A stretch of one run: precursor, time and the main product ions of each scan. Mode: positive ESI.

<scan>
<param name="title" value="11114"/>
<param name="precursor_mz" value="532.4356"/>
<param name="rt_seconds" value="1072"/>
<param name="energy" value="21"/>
<mz>57.0180 142.1227 157.1671 285.7908 289.7910 399.7479 399.8350 422.6515</mz>
<rel_int>25 100 26 25 27 26 25 26</rel_int>
</scan>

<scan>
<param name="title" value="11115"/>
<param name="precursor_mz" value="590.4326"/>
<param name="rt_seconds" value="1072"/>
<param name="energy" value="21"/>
<mz>67.9445 83.9749 87.0205 88.0438 102.1277 135.0198 374.9540 456.8123 494.8301 543.1841 590.4315</mz>
<rel_int>13 15 13 15 100 16 14 12 12 12 43</rel_int>
</scan>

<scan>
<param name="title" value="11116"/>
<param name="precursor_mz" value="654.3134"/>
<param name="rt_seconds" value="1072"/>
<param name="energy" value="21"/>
<mz>88.1121 147.7269 153.4672 424.3962 550.4986</mz>
<rel_int>100 19 19 21 18</rel_int>
</scan>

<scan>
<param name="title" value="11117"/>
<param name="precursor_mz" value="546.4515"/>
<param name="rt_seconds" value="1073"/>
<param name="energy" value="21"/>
<mz>80.8947 156.1382 180.2075 230.2882 337.7603</mz>
<rel_int>32 100 29 32 30</rel_int>
</scan>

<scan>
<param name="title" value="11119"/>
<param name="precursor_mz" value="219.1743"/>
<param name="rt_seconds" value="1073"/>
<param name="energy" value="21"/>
<mz>190.0517 203.1418 219.1743</mz>
<rel_int>2 3 100</rel_int>
</scan>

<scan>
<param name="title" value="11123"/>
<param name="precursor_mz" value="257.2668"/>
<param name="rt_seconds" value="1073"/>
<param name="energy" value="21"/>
<mz>51.0410 66.0682 95.9607 170.7942 192.2092 194.0085 195.0125 196.0053 222.0119 224.1938 224.2064 257.2668</mz>
<rel_int>1 1 1 1 1 1 3 2 1 1 1 100</rel_int>
</scan>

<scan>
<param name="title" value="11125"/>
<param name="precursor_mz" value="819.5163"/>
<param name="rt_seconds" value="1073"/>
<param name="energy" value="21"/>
<mz>156.1752 186.0317 491.3707 625.1135</mz>
<rel_int>100 59 66 63</rel_int>
</scan>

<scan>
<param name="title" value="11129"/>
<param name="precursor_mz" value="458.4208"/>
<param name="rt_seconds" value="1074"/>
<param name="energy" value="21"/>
<mz>206.1063 208.8981 284.9579 323.1576 395.0518</mz>
<rel_int>100 98 82 100 88</rel_int>
</scan>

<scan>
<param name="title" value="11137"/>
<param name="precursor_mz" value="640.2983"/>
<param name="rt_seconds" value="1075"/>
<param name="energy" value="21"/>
<mz>85.0708 102.1278 107.1072 141.9073 178.0412 344.2677 538.5406 562.4617</mz>
<rel_int>19 100 21 20 17 21 35 17</rel_int>
</scan>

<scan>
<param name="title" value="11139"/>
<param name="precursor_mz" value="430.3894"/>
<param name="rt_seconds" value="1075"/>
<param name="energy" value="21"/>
<mz>60.0809 75.9985 98.9842 102.8962 158.9638 173.8296 200.9691 260.2791 360.8282 430.3896</mz>
<rel_int>19 7 9 6 100 7 7 6 7 12</rel_int>
</scan>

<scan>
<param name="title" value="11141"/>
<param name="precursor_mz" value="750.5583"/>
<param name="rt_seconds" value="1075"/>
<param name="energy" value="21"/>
<mz>88.1120 607.3914 663.4507 750.5581</mz>
<rel_int>100 2 1 60</rel_int>
</scan>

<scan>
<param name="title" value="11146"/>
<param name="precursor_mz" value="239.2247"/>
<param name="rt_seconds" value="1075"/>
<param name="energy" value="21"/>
<mz>50.9251 54.0708 77.9714 102.1277 116.9172 144.9510</mz>
<rel_int>6 7 7 100 6 7</rel_int>
</scan>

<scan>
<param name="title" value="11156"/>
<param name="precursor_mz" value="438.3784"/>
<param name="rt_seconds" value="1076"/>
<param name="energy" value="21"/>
<mz>54.8914 89.0600 171.1523 182.8611 212.7494 239.1489 438.3798</mz>
<rel_int>37 42 30 38 32 100 79</rel_int>
</scan>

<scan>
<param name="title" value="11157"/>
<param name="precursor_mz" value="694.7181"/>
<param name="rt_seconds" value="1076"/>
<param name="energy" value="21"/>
<mz>102.1276 202.0896 276.8629 307.8937 448.9330 456.4223</mz>
<rel_int>100 23 16 18 15 16</rel_int>
</scan>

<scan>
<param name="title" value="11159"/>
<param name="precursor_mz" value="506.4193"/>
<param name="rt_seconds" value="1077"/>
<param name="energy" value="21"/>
<mz>57.0110 137.8680 164.9922 267.2083 270.2228 348.2349 381.9465 491.8217</mz>
<rel_int>75 79 84 78 84 74 79 100</rel_int>
</scan>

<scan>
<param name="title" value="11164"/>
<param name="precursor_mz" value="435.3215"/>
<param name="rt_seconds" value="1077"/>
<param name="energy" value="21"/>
<mz>50.9165 63.0559 64.9773 208.8027 225.8156 311.8440 336.7088 435.3261</mz>
<rel_int>25 25 29 28 20 22 21 100</rel_int>
</scan>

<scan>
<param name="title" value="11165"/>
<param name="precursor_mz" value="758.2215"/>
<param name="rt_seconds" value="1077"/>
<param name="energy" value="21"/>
<mz>90.0502 91.0575 112.0345 149.0448 160.8046 221.0848 239.0948 281.0518 299.0617 341.0174 355.0700 359.0277 415.0372 429.0885 503.1057 730.3182 758.2213</mz>
<rel_int>3 3 3 7 3 7 6 12 19 3 12 14 10 15 9 3 100</rel_int>
</scan>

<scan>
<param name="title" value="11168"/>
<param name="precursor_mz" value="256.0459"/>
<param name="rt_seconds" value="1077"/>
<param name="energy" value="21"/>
<mz>125.1072 157.0793 194.0092 256.0460</mz>
<rel_int>10 9 62 100</rel_int>
</scan>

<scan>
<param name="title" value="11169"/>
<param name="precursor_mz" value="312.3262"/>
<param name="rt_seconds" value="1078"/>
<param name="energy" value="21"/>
<mz>51.0689 68.0439 87.9251 202.0898 207.1854 246.2464 312.3258</mz>
<rel_int>4 5 5 7 13 5 100</rel_int>
</scan>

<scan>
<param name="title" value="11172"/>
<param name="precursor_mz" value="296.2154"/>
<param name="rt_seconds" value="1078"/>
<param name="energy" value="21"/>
<mz>90.0371 125.1074 207.1856 239.1580 296.2156</mz>
<rel_int>1 24 46 1 100</rel_int>
</scan>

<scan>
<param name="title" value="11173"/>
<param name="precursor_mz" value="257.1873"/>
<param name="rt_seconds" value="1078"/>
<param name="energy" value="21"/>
<mz>86.9045 93.0941 137.9194 195.0126 257.1875</mz>
<rel_int>1 1 1 3 100</rel_int>
</scan>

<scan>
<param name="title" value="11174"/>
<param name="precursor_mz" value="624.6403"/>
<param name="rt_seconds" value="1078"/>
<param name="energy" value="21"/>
<mz>88.1120 221.0847 225.0425 275.0856 280.0534 311.2454 384.9268 513.2557 563.9867 565.5685 624.6350</mz>
<rel_int>100 11 9 7 8 8 9 7 8 15 58</rel_int>
</scan>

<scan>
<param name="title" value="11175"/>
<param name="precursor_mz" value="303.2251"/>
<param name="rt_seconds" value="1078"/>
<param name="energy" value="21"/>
<mz>75.0503 88.1122 102.1276</mz>
<rel_int>7 15 100</rel_int>
</scan>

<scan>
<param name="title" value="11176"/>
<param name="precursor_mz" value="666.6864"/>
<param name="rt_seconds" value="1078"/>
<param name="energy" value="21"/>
<mz>74.8965 102.1277 148.0380 292.1761 332.0149 484.4858 497.2709 538.6589 565.5663 666.6869</mz>
<rel_int>5 100 5 5 6 6 6 5 17 18</rel_int>
</scan>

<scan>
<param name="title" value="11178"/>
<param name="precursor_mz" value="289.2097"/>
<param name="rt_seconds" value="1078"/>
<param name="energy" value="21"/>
<mz>55.0862 88.1121 108.0406 139.9706 180.8346 184.2246 205.8048 269.1701</mz>
<rel_int>10 100 10 11 8 9 10 10</rel_int>
</scan>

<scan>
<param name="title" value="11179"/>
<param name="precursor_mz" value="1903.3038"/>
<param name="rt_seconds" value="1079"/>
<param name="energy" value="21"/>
<mz>164.7744 181.7123 183.1844 247.2958 342.0913 498.6624 625.0983 679.6246 1073.2695 1340.3125 1353.0457</mz>
<rel_int>80 74 70 72 97 79 100 91 90 94 93</rel_int>
</scan>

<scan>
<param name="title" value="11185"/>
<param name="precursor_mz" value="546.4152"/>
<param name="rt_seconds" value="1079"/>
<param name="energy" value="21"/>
<mz>61.0424 64.9775 126.0414 126.1045 129.9286 136.9430 156.1384 158.9058 363.9554</mz>
<rel_int>25 33 30 27 28 31 100 27 25</rel_int>
</scan>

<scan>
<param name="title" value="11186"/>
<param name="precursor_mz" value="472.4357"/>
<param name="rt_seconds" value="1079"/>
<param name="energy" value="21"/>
<mz>65.0751 92.9413 102.1277 136.0363 395.8366</mz>
<rel_int>36 40 100 46 53</rel_int>
</scan>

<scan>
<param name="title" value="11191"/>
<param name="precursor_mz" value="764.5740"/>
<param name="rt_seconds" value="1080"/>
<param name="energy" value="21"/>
<mz>102.1276 607.3905 663.4529 764.5737</mz>
<rel_int>100 2 1 36</rel_int>
</scan>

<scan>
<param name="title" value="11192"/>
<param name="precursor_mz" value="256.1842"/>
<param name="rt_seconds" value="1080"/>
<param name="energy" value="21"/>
<mz>125.1073 194.0093 256.1841</mz>
<rel_int>1 4 100</rel_int>
</scan>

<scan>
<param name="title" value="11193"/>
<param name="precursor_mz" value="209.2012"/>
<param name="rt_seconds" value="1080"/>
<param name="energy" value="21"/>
<mz>149.0233 209.2012</mz>
<rel_int>4 100</rel_int>
</scan>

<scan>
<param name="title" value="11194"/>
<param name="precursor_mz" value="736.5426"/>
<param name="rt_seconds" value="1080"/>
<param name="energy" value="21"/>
<mz>132.1062 204.8940 229.1439 230.1466 267.1225 333.3746 334.0382 435.4245 495.2665 551.3291 595.7502 607.3917 663.4534 702.8568 736.5424</mz>
<rel_int>3 2 3 3 3 3 2 3 6 9 3 11 11 3 100</rel_int>
</scan>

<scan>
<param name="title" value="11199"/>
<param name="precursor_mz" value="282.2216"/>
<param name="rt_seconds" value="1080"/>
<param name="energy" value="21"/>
<mz>84.0212 97.9251 112.9659 115.0310 145.8846 220.1105 232.2707 282.2216</mz>
<rel_int>4 4 4 4 4 4 4 100</rel_int>
</scan>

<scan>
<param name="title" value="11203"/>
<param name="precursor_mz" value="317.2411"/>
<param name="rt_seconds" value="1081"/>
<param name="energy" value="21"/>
<mz>78.7180 84.7721 98.2029 102.1276 103.2674 123.8854 136.3127</mz>
<rel_int>8 7 8 100 7 8 9</rel_int>
</scan>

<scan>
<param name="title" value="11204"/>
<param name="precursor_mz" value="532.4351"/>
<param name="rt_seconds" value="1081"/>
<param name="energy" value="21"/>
<mz>59.0895 142.1227 257.3053 393.1605</mz>
<rel_int>23 100 22 23</rel_int>
</scan>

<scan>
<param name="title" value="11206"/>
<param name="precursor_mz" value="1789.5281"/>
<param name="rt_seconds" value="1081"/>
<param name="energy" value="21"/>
<mz>271.7202 429.2500 775.9533</mz>
<rel_int>81 100 94</rel_int>
</scan>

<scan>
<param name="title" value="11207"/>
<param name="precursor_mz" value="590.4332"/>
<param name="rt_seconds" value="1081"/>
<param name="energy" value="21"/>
<mz>102.1276 112.4000 125.4138 131.4144 336.2161 590.4314</mz>
<rel_int>100 12 13 14 13 31</rel_int>
</scan>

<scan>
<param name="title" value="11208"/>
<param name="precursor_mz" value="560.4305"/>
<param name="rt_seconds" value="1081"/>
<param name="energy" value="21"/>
<mz>64.9774 87.8170 143.1725 170.1542 229.5305</mz>
<rel_int>47 47 47 100 48</rel_int>
</scan>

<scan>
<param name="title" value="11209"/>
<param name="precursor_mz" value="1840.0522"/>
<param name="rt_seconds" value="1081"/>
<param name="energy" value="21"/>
<mz>203.3436 221.0044 250.1568 403.9277 429.2621 588.8401 804.1328 891.6772 1471.5433 1819.3010</mz>
<rel_int>85 99 100 96 85 99 90 99 90 96</rel_int>
</scan>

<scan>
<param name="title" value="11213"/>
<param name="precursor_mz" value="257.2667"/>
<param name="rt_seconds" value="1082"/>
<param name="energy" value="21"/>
<mz>50.0016 69.9104 110.8623 194.0087 195.0126 196.0049 257.2668</mz>
<rel_int>1 1 1 1 3 2 100</rel_int>
</scan>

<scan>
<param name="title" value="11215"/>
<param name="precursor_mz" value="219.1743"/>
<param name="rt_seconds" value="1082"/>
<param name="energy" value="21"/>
<mz>76.0226 104.9563 219.1742</mz>
<rel_int>2 2 100</rel_int>
</scan>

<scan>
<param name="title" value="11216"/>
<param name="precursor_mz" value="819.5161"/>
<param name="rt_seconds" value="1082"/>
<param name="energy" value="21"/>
<mz>87.8925 156.1746 487.9826</mz>
<rel_int>69 100 81</rel_int>
</scan>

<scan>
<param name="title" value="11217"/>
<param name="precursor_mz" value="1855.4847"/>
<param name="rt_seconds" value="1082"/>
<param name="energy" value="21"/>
<mz>223.8851 246.8408 291.3354 399.3981 1290.0438</mz>
<rel_int>95 100 77 85 98</rel_int>
</scan>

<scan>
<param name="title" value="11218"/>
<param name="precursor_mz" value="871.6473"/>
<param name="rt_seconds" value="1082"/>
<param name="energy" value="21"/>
<mz>112.9662 209.2012 211.9282 249.8368 356.1355 371.4380 416.2493 501.1348 721.3503</mz>
<rel_int>10 100 11 10 10 10 10 10 9</rel_int>
</scan>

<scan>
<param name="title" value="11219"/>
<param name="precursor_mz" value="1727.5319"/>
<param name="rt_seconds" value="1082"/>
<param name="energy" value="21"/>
<mz>162.6980 206.4364 208.0411 224.4227 243.9218 309.5619 316.9971 405.8343 600.6810 734.9998 859.5317 1143.3915 1551.6982</mz>
<rel_int>74 77 83 77 91 73 100 71 95 85 73 84 84</rel_int>
</scan>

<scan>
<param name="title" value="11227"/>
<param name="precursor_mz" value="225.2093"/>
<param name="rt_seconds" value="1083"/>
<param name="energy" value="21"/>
<mz>88.1118 100.1121 102.1277</mz>
<rel_int>10 64 100</rel_int>
</scan>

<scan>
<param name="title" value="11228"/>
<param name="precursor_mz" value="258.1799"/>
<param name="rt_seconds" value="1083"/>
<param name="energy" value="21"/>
<mz>149.8504 161.1028 196.0041 229.1213 258.1790</mz>
<rel_int>3 3 9 3 100</rel_int>
</scan>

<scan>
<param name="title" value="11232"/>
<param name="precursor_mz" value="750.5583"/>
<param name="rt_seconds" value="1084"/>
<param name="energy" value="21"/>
<mz>88.1121 607.3920 663.4519 750.5584</mz>
<rel_int>100 1 1 55</rel_int>
</scan>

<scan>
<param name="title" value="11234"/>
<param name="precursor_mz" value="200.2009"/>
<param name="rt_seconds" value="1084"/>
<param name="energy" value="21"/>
<mz>140.1434 200.2009</mz>
<rel_int>32 100</rel_int>
</scan>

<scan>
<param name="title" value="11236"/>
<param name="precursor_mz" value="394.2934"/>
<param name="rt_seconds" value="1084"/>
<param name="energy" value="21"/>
<mz>94.9411 150.0266 185.8018 209.1174 211.0356 250.2142</mz>
<rel_int>35 80 38 100 36 37</rel_int>
</scan>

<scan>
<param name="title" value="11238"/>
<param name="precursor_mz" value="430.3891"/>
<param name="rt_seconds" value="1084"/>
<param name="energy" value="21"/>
<mz>60.0808 60.9108 151.0649 158.9642 334.6589 342.8595 353.7424 356.4259 360.0271 430.3881</mz>
<rel_int>32 9 8 100 7 8 7 7 16 11</rel_int>
</scan>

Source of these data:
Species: Homo sapiens; human cytomegalovirus
Acquired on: Thermo Orbitrap Exploris 240
Dose: 100 ug/mL
Treatment: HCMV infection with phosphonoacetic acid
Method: positive mode, reversed phase C18
Time: 72 hours post infection
Material: cultured primary fibroblast cells
Strain: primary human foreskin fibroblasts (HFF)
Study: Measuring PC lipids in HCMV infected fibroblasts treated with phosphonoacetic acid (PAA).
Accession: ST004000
